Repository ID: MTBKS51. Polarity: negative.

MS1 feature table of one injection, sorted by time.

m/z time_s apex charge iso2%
441.999 88 3.6e1 - -
704.018 88 3.5e1 - -
354.990 88 2.1e1 - -
683.098 88 9.9e0 - -
184.109 88 9.1e0 - -
160.008 88 6.2e1 - -
354.058 88 5.3e1 - -
764.037 88 4.4e1 - -
315.000 88 3.6e1 - -
765.048 88 3.5e1 - -
177.034 88 2.5e1 - -
339.077 88 2.2e1 - -
913.242 88 1.9e1 - -
551.016 88 1.6e1 - -
259.012 88 1.0e1 - -
816.926 88 9.6e0 - -
103.925 88 5.1e0 - -
346.032 89 4.0e1 - -
801.997 89 3.7e1 - -
456.957 89 3.5e1 - -
167.046 89 2.1e1 - -
153.068 89 1.7e1 - -
577.994 89 1.6e1 - -
787.046 89 1.6e1 - -
671.091 89 1.6e1 - -
146.051 89 1.5e1 - -
441.053 89 1.3e1 - -
457.957 89 6.2e1 - -
743.118 89 5.1e1 - -
698.048 89 1.9e1 - -
847.140 90 3.2e1 - -
798.028 90 3.2e1 - -
971.177 90 2.2e1 - -
1103.129 90 2.1e1 - -
716.010 90 1.7e1 - -
535.982 90 1.3e1 - -
782.071 90 5.1e1 - -
765.073 90 3.7e1 - -
893.982 91 2.0e1 - -
834.006 91 1.8e1 - -
143.003 91 1.4e1 - -
894.005 91 3.4e1 - -
931.979 92 1.3e1 - -
438.526 92 2.8e1 - -
1233.090 92 9.1e0 - -
618.912 93 4.4e1 - -
439.381 94 3.4e1 - -
152.897 94 2.6e1 - -
489.957 94 1.4e1 - -
1030.979 94 6.8e0 - -
437.253 94 3.5e1 - -
422.020 94 2.7e1 - -
694.991 94 2.3e1 - -
608.025 94 1.9e1 - -
345.914 95 4.6e1 - -
311.939 95 3.9e1 - -
588.907 95 2.8e1 - -
1390.034 95 1.4e1 - -
681.945 95 1.4e1 - -
562.922 95 1.2e1 - -
478.013 95 4.4e1 - -
1348.080 95 3.7e1 - -
1386.050 95 3.2e1 - -
259.009 95 3.1e1 - -
932.978 95 2.0e1 - -
440.823 95 1.8e1 - -
516.992 95 1.7e1 - -
375.039 95 1.1e1 - -
421.017 96 5.6e1 - -
680.964 96 4.3e1 - -
290.985 96 4.3e1 - -
524.933 96 1.7e1 - -
441.355 96 1.5e1 - -
1372.099 96 1.3e1 - -
722.856 96 1.2e1 - -
968.997 96 9.1e0 - -
506.973 96 5.9e1 - -
248.847 96 5.2e1 - -
1025.956 96 3.6e1 1 -
517.991 96 2.8e1 - -
793.127 96 2.5e1 - -
1061.913 96 1.8e1 - -
434.886 96 1.6e1 - -
924.979 96 1.1e1 - -
1048.932 96 8.5e0 - -
438.374 97 6.1e1 - -
438.806 97 5.1e1 - -
846.042 97 3.1e1 - -
1310.132 97 3.1e1 - -
1349.097 97 2.8e1 - -
530.963 97 2.5e1 - -
967.973 97 1.6e1 - -
1312.126 97 1.6e1 - -
763.954 97 1.6e1 - -
847.056 97 1.4e1 - -
195.036 97 1.3e1 - -
1823.076 97 8.7e0 - -
178.018 97 4.4e1 - -
929.990 97 3.6e1 - -
963.945 97 2.8e1 - -
1026.975 97 2.7e1 - -
1387.034 97 1.8e1 - -
1374.079 97 9.1e0 - -
504.019 98 1.2e1 - -
611.132 98 1.3e1 - -
436.246 99 3.0e1 - -
183.016 99 1.3e1 - -
509.978 99 1.2e1 - -
126.950 100 2.1e1 - -
357.871 100 1.4e1 - -
355.872 101 1.0e1 - -
452.039 101 2.1e1 - -
388.979 101 1.2e1 - -
247.843 101 1.1e1 - -
422.027 102 2.8e1 - -
128.037 102 2.6e1 - -
617.973 102 7.1e0 - -
115.004 103 3.1e1 - -
196.955 104 2.2e1 - -
445.935 104 2.5e1 - -
156.898 104 5.1e0 - -
505.994 105 3.0e0 - -
662.137 105 4.1e0 - -
540.049 106 2.7e1 - -
631.170 106 4.5e1 - -
306.081 106 2.5e1 - -
468.123 107 8.1e0 - -
598.088 108 6.2e1 - -
358.990 108 1.5e1 - -
1046.314 108 1.4e1 - -
179.061 108 7.9e0 - -
131.035 108 3.0e0 - -
382.021 109 2.5e1 - -
188.053 109 2.1e1 - -
128.031 109 2.0e1 - -
144.070 109 7.1e0 - -
129.020 109 5.1e0 - -
162.980 109 4.1e0 - -
312.104 109 3.8e1 - -
128.037 109 1.9e1 - -
558.038 109 8.5e0 - -
161.045 110 1.6e1 - -
388.978 110 8.1e0 - -
172.060 110 1.2e1 - -
629.186 111 3.7e1 - -
773.237 111 2.5e1 - -
183.018 111 2.1e1 - -
120.997 111 2.1e1 - -
774.252 111 8.1e0 - -
1403.438 111 1.9e1 - -
308.019 111 1.7e1 - -
156.896 111 1.0e1 - -
352.009 112 4.3e1 - -
468.099 112 3.8e1 - -
306.075 112 3.1e1 - -
390.049 112 3.0e1 - -
1207.353 112 1.3e1 - -
390.056 112 3.7e1 - -
357.970 112 3.4e1 - -
435.109 112 5.1e0 - -
598.078 113 4.5e1 - -
309.120 113 4.1e1 - -
173.001 113 3.0e0 - -
665.066 113 6.0e1 - -
649.086 113 4.4e1 1 -
615.129 113 1.3e1 - -
1177.336 113 8.7e0 - -
344.039 114 6.0e1 - -
101.027 114 7.1e0 - -
719.199 114 4.1e0 - -
614.135 114 2.3e1 - -
150.044 114 1.9e1 - -
134.992 114 5.1e0 - -
514.154 115 3.8e1 - -
111.017 115 4.1e0 - -
326.108 115 4.8e1 - -
437.041 115 3.3e1 - -
1081.321 115 1.0e1 - -
387.063 115 9.1e0 - -
118.993 115 4.1e0 - -
779.207 116 3.8e1 - -
1079.314 116 3.6e1 - -
773.206 116 1.4e1 - -
103.923 116 1.2e1 - -
912.271 117 3.1e1 - -
1547.487 117 1.3e1 - -
1277.353 117 5.8e0 - -
664.087 118 3.8e1 - -
178.053 118 2.5e1 - -
598.096 118 6.2e1 - -
130.086 118 4.3e1 - -
634.057 118 3.0e1 - -
854.763 118 8.1e0 - -
517.173 119 9.1e0 - -
736.070 119 5.1e0 - -
152.898 120 2.3e1 - -
1549.481 120 2.1e1 - -
571.986 120 1.2e1 - -
259.021 120 6.1e0 - -
941.068 120 2.3e1 - -
902.123 120 1.9e1 - -
344.901 120 7.1e0 - -
600.927 121 2.8e1 - -
923.083 121 2.3e1 - -
435.031 121 1.2e1 - -
637.039 122 1.7e1 - -
162.895 122 8.3e0 - -
183.017 122 2.5e1 - -
1160.845 122 1.7e1 - -
779.223 122 1.6e1 - -
700.090 122 9.1e0 - -
159.893 122 5.1e0 - -
1079.333 123 5.6e1 - -
1691.506 123 3.5e1 - -
1314.381 123 1.9e1 - -
629.189 123 1.4e1 - -
130.087 123 4.5e1 - -
1853.588 123 2.9e1 - -
926.761 123 2.4e1 2 -
1191.355 123 1.7e1 - -
1385.891 123 1.4e1 - -
130.090 124 3.8e1 - -
1132.221 124 5.1e0 - -
773.725 124 5.1e0 - -
113.025 124 2.5e1 - -
1128.296 124 1.8e1 - -
1997.611 124 1.2e1 - -
206.982 124 6.1e0 - -
1079.815 125 5.7e1 1 -
565.057 125 1.5e1 - -
1466.958 125 1.9e1 - -
1007.281 126 1.9e1 2 -
1151.300 126 1.4e1 - -
1233.362 126 4.6e1 1 -
1151.335 126 2.8e1 2 -
102.949 126 1.7e1 - -
668.094 126 7.7e0 - -
1282.348 126 6.7e0 - -
773.229 126 6.1e0 - -
1385.909 127 5.2e1 2 -
1386.891 127 2.3e1 - -
1998.552 127 9.9e0 - -
1313.872 127 1.3e1 - -
1773.021 127 1.0e1 - -
1926.557 127 9.1e0 - -
1305.871 127 7.1e0 - -
1538.955 128 3.9e1 2 -
1304.380 128 1.5e1 - -
103.925 128 1.2e1 - -
1565.419 128 1.1e1 - -
1412.397 128 9.1e0 - -
1305.401 128 1.1e1 - -
1692.003 129 3.0e1 2 -
1458.419 129 2.0e1 - -
178.974 129 6.1e0 - -
218.863 129 5.1e0 - -
664.105 129 1.3e1 - -
103.922 130 1.4e1 - -
210.952 130 4.1e0 - -
116.929 130 1.6e1 - -
1845.584 130 1.5e1 - -
926.774 130 1.3e1 - -
341.097 131 5.8e1 1 -
329.093 131 2.3e1 - -
395.030 131 7.1e0 - -
926.270 132 1.8e1 - -
1538.462 132 1.5e1 - -
350.029 132 1.4e1 - -
101.022 132 8.9e0 - -
134.986 132 8.1e0 - -
1764.510 132 5.1e0 - -
134.993 133 9.1e0 - -
1612.464 133 6.1e0 - -
306.074 133 9.1e0 - -
949.302 134 3.9e1 - -
450.064 135 1.6e1 - -
156.887 135 7.1e0 - -
522.041 136 1.8e1 - -
116.927 136 1.8e1 - -
381.135 136 7.1e0 - -
1167.341 137 1.3e1 - -
145.937 137 1.1e1 - -
1320.893 137 1.1e1 - -
152.901 137 1.0e1 - -
1780.063 137 5.1e0 - -
362.033 137 3.6e1 - -
173.878 137 6.1e0 - -
643.115 138 4.8e1 - -
183.014 138 1.2e1 - -
639.095 138 8.1e0 - -
162.984 138 7.1e0 - -
1932.607 138 4.1e0 - -
1780.535 138 9.1e0 - -
1257.334 139 1.1e1 - -
476.133 139 4.9e1 - -
147.069 139 3.4e1 - -
611.135 139 2.4e1 - -
592.028 139 1.7e1 - -
620.013 139 7.1e0 - -
159.894 139 6.5e0 - -
1561.482 140 3.2e1 - -
1239.361 140 2.8e1 - -
1392.902 140 2.7e1 1 -
113.027 140 1.9e1 - -
115.923 140 6.1e0 - -
1546.948 140 5.7e0 - -
619.920 140 3.0e0 - -
1546.417 140 1.5e1 1 -
1545.490 140 1.0e1 - -
1086.328 141 1.9e1 - -
436.038 142 4.3e1 - -
538.117 142 2.3e1 - -
179.055 142 8.9e0 - -
178.973 142 4.1e0 - -
134.986 142 8.1e0 - -
137.013 143 5.1e1 - -
348.094 143 2.4e1 - -
611.152 143 2.0e1 - -
152.897 144 1.4e1 - -
114.951 144 4.1e0 - -
1049.270 144 6.1e0 - -
180.069 145 3.2e1 - -
116.930 145 1.9e1 - -
1086.793 145 5.1e0 - -
119.051 145 3.1e1 - -
183.014 145 1.4e1 - -
358.997 147 8.1e0 - -
356.994 148 3.9e1 - -
304.078 148 3.1e1 - -
115.922 148 5.1e0 - -
404.068 148 6.2e1 - -
373.036 148 2.0e1 - -
418.098 149 7.1e0 - -
115.922 149 5.1e0 - -
615.966 149 3.0e0 - -
162.892 150 9.1e0 - -
152.896 150 8.1e0 - -
134.990 150 7.3e0 - -
1247.370 150 5.1e0 - -
436.044 151 3.7e1 - -
611.142 151 1.5e1 - -
450.063 151 1.2e1 - -
1552.969 151 5.9e0 - -
385.122 152 1.7e1 - -
102.952 152 1.2e1 - -
161.050 153 2.5e1 - -
374.059 153 4.2e1 - -
159.896 153 4.1e0 - -
565.049 154 1.6e1 - -
116.926 155 2.0e1 - -
611.143 155 2.0e1 - -
102.948 155 1.4e1 - -
136.042 155 1.0e1 - -
175.059 155 5.1e0 - -
270.999 155 2.1e1 - -
504.951 155 2.0e1 - -
161.043 156 1.8e1 - -
305.970 156 1.4e1 - -
727.200 156 7.1e0 - -
289.090 156 8.1e0 - -
270.866 156 4.1e0 - -
417.975 157 1.1e1 - -
118.994 157 5.1e0 - -
173.878 158 7.1e0 - -
963.303 158 1.2e1 - -
1093.318 158 7.1e0 - -
156.067 159 2.2e1 - -
152.900 159 1.2e1 - -
341.091 159 5.6e1 - -
114.056 159 2.4e1 - -
1139.396 160 1.3e1 - -
159.894 160 5.1e0 - -
611.143 160 1.2e1 - -
376.060 161 3.0e1 - -
323.094 161 1.9e1 - -
146.939 161 1.4e1 - -
887.214 161 1.2e1 - -
833.281 162 5.9e1 - -
162.987 162 8.1e0 - -
218.101 163 4.8e1 - -
406.019 163 2.2e1 - -
206.975 163 9.1e0 - -
112.987 163 8.1e0 - -
728.183 164 2.3e1 - -
102.952 164 1.8e1 - -
134.988 164 9.7e0 - -
206.969 165 1.3e1 - -
116.929 166 2.3e1 - -
183.015 166 1.9e1 - -
1049.311 166 1.6e1 - -
477.027 166 1.3e1 - -
375.024 166 3.0e0 - -
514.213 166 3.0e1 - -
513.172 166 1.1e1 - -
341.108 167 1.0e1 - -
158.894 167 5.1e0 - -
229.023 168 6.2e0 - -
770.155 169 5.1e0 - -
347.059 170 2.2e1 - -
359.007 170 2.1e1 - -
